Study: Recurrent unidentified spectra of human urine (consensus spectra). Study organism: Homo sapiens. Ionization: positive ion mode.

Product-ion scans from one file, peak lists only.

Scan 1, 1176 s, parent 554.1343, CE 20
mz = [337.075,355.086,365.071,373.097,378.030,378.102,383.081,397.096,409.097,411.076,415.107,425.091,429.086,433.096,437.092,443.101,453.086,471.097,477.087,495.097,513.107,531.118]
intensity = [21,100,8,15,4,3,27,55,18,8,2,49,6,12,6,3,80,9,3,8,30,13]

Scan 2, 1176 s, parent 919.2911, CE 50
mz = [171.033,183.033,189.044,201.044,207.054,277.111,303.091,321.101,339.112,344.117,345.101,363.112]
intensity = [11,8,21,11,4,3,40,100,16,4,2,2]

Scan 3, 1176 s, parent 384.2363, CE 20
mz = [191.107,209.116,302.056,309.204,384.236]
intensity = [1,1,1,1,100]

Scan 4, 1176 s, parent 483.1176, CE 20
mz = [152.986,170.997,232.997,261.080,265.108,279.091,289.075,297.101,303.091,307.086,307.116,307.151,307.188,315.091,317.070,321.101,325.096,329.070,333.101,339.112,347.081,349.096,349.133,357.101,365.091,373.097,375.112,377.091,393.123,401.091,419.102,421.167,437.112,447.185,465.195]
intensity = [27,18,3,6,3,30,51,23,4,100,8,15,20,10,4,40,7,4,6,5,22,13,3,64,4,3,35,36,3,2,8,8,5,57,31]

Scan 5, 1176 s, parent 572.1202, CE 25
mz = [336.067,355.048,395.240,396.088,396.220,396.271,572.120]
intensity = [16,9,3,100,36,6,17]

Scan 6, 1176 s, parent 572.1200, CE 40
mz = [100.076,114.066,180.048,190.053,247.998,271.206,296.074,314.084,336.066,355.048,355.086,356.055,378.210,395.240,396.088,396.220,396.272]
intensity = [3,2,25,2,5,2,2,3,69,19,3,3,22,4,59,100,10]

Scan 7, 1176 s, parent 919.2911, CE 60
mz = [56.965,70.065,153.023,165.023,171.033,183.033,189.044,194.049,201.044,207.054,212.059,219.054,227.059,277.111,295.122,303.091,319.086,321.101,339.112,344.117]
intensity = [14,2,6,2,54,20,100,3,25,20,4,5,3,6,5,37,4,72,11,3]

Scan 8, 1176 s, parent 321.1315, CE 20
mz = [224.089,225.096,233.070,277.074,277.096,278.072,303.196,303.233,321.132]
intensity = [1,1,2,2,4,1,1,1,100]

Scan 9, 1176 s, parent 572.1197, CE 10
mz = [361.201,396.088,396.220,531.079,549.089,554.242,572.119]
intensity = [1,5,22,4,1,1,100]

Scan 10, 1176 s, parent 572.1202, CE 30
mz = [180.048,336.067,355.048,378.209,395.240,396.088,396.220,396.271,572.120]
intensity = [3,37,14,3,2,100,44,6,6]

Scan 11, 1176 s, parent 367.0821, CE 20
mz = [191.107,287.126,321.122,367.083]
intensity = [2,100,5,8]

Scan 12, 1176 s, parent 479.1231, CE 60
mz = [56.965,153.023,171.033,180.102,183.033,189.044,194.049,201.044,203.059,207.054,212.060,219.054,227.059,277.111,295.122,303.091,321.101,339.111]
intensity = [21,5,60,2,14,100,3,17,2,19,4,3,3,4,2,13,22,3]

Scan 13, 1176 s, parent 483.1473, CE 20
mz = [114.064,119.008,202.042,220.053,221.056,248.048,249.051,266.058,267.062,289.105,289.140,291.030,292.035,293.068,305.099,306.102,306.174,307.114,307.150,307.187,308.069,308.154,308.186,309.040,325.132,359.105,363.110,403.136,423.132,441.016,441.298,447.126,460.013,465.137,466.140,483.147]
intensity = [2,6,3,17,4,32,10,6,2,1,2,8,3,4,5,8,3,10,22,9,2,2,1,5,2,3,2,9,8,3,2,2,2,25,3,100]

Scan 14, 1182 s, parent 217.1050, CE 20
mz = [217.105]
intensity = [100]

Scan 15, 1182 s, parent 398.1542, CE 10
mz = [253.080,398.154]
intensity = [2,100]

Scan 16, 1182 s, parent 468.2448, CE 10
mz = [86.883,91.027,133.937,138.834,147.073,157.086,175.096,189.866,202.135,205.123,239.164,240.184,257.174,275.091,275.185,290.175,291.178,292.156,292.181,305.186,320.881,374.323,427.124,427.164,433.207,445.175,454.905,458.013,468.250]
intensity = [9,9,5,5,9,13,17,5,6,7,33,8,67,11,100,21,17,13,15,16,8,7,9,9,9,11,10,8,93]

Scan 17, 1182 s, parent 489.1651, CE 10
mz = [87.042,97.031,108.060,203.983,206.155,229.155,247.206,253.143,258.031,277.144,278.147,312.972,313.111,313.132,313.180,331.143,331.178,344.133,389.894,429.143,429.176,441.339,466.086,489.165]
intensity = [1,1,1,1,1,1,1,3,1,1,1,2,1,13,1,11,1,1,1,1,1,1,1,100]

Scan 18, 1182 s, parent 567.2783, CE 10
mz = [101.103,169.058,237.297,328.732,330.893,332.209,367.040,391.021,391.246,409.049,453.732,459.243,472.458,545.626,567.278]
intensity = [2,2,1,1,1,1,1,2,18,2,2,1,2,1,100]

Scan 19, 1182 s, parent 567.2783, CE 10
mz = [51.969,52.035,58.968,82.062,114.845,179.833,206.200,215.029,219.761,325.994,364.254,391.024,391.210,391.246,392.022,403.165,432.056,440.526,488.076,512.523,543.770,567.279]
intensity = [2,2,2,2,2,2,2,1,1,2,1,6,2,15,4,2,2,2,1,2,1,100]

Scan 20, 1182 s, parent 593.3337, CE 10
mz = [343.165,344.167,593.331]
intensity = [1,2,100]

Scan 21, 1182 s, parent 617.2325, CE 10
mz = [66.009,75.067,114.066,119.890,206.951,264.797,294.349,311.263,372.288,441.201,442.815,515.530,522.271,550.930,555.216,573.477,617.230]
intensity = [3,4,5,4,4,5,4,4,4,7,4,5,3,5,4,5,100]

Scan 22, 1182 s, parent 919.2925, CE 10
mz = [52.977,88.030,126.055,132.023,176.862,183.076,186.076,204.087,346.267,383.976,479.123,597.900,629.258,738.949,786.541]
intensity = [4,5,5,4,2,2,8,27,4,4,100,4,4,4,4]

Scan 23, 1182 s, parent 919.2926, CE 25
mz = [204.111,303.091,321.102,339.112,363.112,461.700,479.124,497.134,500.829,620.703,674.278,732.490,754.929,865.244]
intensity = [2,6,29,6,6,2,100,4,2,2,2,2,3,2]

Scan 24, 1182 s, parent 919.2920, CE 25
mz = [178.215,321.102,363.112,479.123,497.133,572.764]
intensity = [3,9,2,100,6,2]

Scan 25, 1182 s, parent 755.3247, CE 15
mz = [60.952,82.917,140.173,159.878,259.954,302.706,357.015,389.067,416.228,435.835,435.919,442.805,466.233,555.180,622.529,642.265]
intensity = [3,3,2,3,3,3,3,3,10,3,3,3,100,3,3,66]

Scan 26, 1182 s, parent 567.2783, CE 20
mz = [56.057,114.019,144.090,148.175,180.122,181.825,197.143,277.275,283.779,310.754,328.068,360.421,363.728,391.037,391.209,391.245,392.022,403.479,430.413,513.572,567.277]
intensity = [3,2,4,4,3,4,3,4,3,4,2,3,3,7,5,100,4,3,3,3,54]

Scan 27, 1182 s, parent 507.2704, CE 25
mz = [107.086,109.101,113.023,114.066,121.101,141.018,143.085,145.101,147.044,147.117,149.133,157.101,159.117,171.117,198.085,211.148,253.195,255.210,271.206,295.169,296.158,313.094,313.180,331.082,331.105,331.152,331.189,332.095,333.102,349.096,350.104,417.395,447.238]
intensity = [2,2,2,3,2,5,4,2,12,14,2,7,4,2,2,4,100,5,10,3,2,13,12,3,5,3,7,5,3,2,6,2,9]

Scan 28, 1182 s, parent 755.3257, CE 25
mz = [341.150,466.234,517.182,642.266]
intensity = [38,100,11,14]

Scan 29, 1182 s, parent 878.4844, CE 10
mz = [68.092,88.948,91.080,112.858,113.048,178.228,204.204,278.070,297.122,330.204,387.224,388.229,418.854,495.098,500.309,614.351,717.611,734.896,739.555,818.954,878.484]
intensity = [3,3,4,5,4,9,5,6,6,30,100,9,5,7,19,6,5,5,6,7,82]

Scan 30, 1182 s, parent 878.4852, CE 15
mz = [57.944,180.986,183.150,185.971,211.145,240.171,265.860,268.166,277.033,313.152,324.039,330.203,331.161,331.207,362.415,368.368,387.225,388.228,391.331,444.246,479.123,480.126,480.734,494.799,500.309,504.398,573.292,614.354,680.424,744.194,751.536,763.373,818.960,819.459,842.434,878.488]
intensity = [5,5,7,4,10,5,4,24,4,4,5,53,9,6,4,4,100,12,4,9,6,7,4,4,13,4,5,6,5,4,4,4,5,5,4,12]

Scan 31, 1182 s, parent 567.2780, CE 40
mz = [178.225,186.923,204.933,355.048,363.044,373.028,373.234,390.255,391.039,391.245,433.256]
intensity = [6,2,4,3,2,3,3,2,2,100,3]

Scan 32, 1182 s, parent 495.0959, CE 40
mz = [81.070,84.081,85.029,94.974,105.070,133.064,151.075,223.005,225.021,237.021,257.063,263.037,273.058,275.074,291.068,300.700,301.053,301.110,301.141,302.294,319.063,319.121,319.152,319.189,335.057,337.074,337.133,351.345,360.090,361.074,384.712]
intensity = [3,2,2,2,3,3,3,6,4,5,6,2,9,12,5,2,4,3,4,2,100,4,7,4,5,67,4,2,6,6,2]

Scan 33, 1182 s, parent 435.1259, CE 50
mz = [55.054,56.964,67.054,79.054,81.070,84.959,85.028,91.054,93.069,95.049,95.085,97.028,98.975,104.106,105.069,107.085,119.010,119.085,120.080,121.101,144.980,145.101,158.996,162.991,180.102,186.007,189.007,191.106,226.105,243.065,251.118,259.094,259.144,260.098,260.128,267.108]
intensity = [9,28,7,7,11,21,10,7,10,6,7,12,9,7,10,9,53,8,6,7,9,9,6,22,7,6,14,7,6,5,11,100,11,10,6,22]

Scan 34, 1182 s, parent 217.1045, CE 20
mz = [217.105]
intensity = [100]

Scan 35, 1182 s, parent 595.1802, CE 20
mz = [180.102,233.008,251.019,275.019,293.030,378.126,396.135,414.146,419.137,420.136,432.133,438.146,450.146,452.125,466.141,468.156,474.146,475.165,476.168,478.142,480.156,492.156,493.176,494.136,508.151,535.187,536.147,553.197,554.157,572.169]
intensity = [4,27,3,14,7,3,12,4,2,28,3,41,28,17,16,4,6,18,3,2,18,11,3,16,2,7,9,2,100,6]

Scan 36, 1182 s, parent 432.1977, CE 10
mz = [167.084,256.167,432.198]
intensity = [47,35,100]

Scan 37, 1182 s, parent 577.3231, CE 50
mz = [70.064,81.069,82.064,84.080,85.028,95.085,108.080,114.066,162.127,176.143,225.163,227.179,253.195,270.221,288.232,289.235,383.153,464.264,465.267]
intensity = [2,2,3,2,5,2,5,56,2,3,2,3,2,18,100,13,2,13,3]

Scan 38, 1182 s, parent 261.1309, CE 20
mz = [261.131]
intensity = [100]

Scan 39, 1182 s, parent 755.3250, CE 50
mz = [86.096,101.890,126.091,131.861,152.831,195.016,204.853,273.288,298.182,326.127,332.130,341.150,360.412,373.406,495.199,676.731,696.024]
intensity = [5,3,4,2,3,3,4,4,3,6,4,100,4,4,4,4,4]

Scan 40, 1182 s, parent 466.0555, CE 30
mz = [147.115,168.956,202.042,218.037,220.053,221.056,243.069,246.032,248.048,249.051,263.035,264.043,265.051,266.059,276.043,289.103,289.138,289.156,291.030,291.155,292.038,299.036,299.138,301.051,302.059,305.046,306.054,307.084,309.041,319.062,325.095,329.046,343.164,344.172,347.057,348.063]
intensity = [17,4,22,11,100,8,4,14,53,5,21,16,15,11,5,18,6,6,34,4,31,4,6,5,5,10,25,9,22,9,5,11,30,10,44,10]
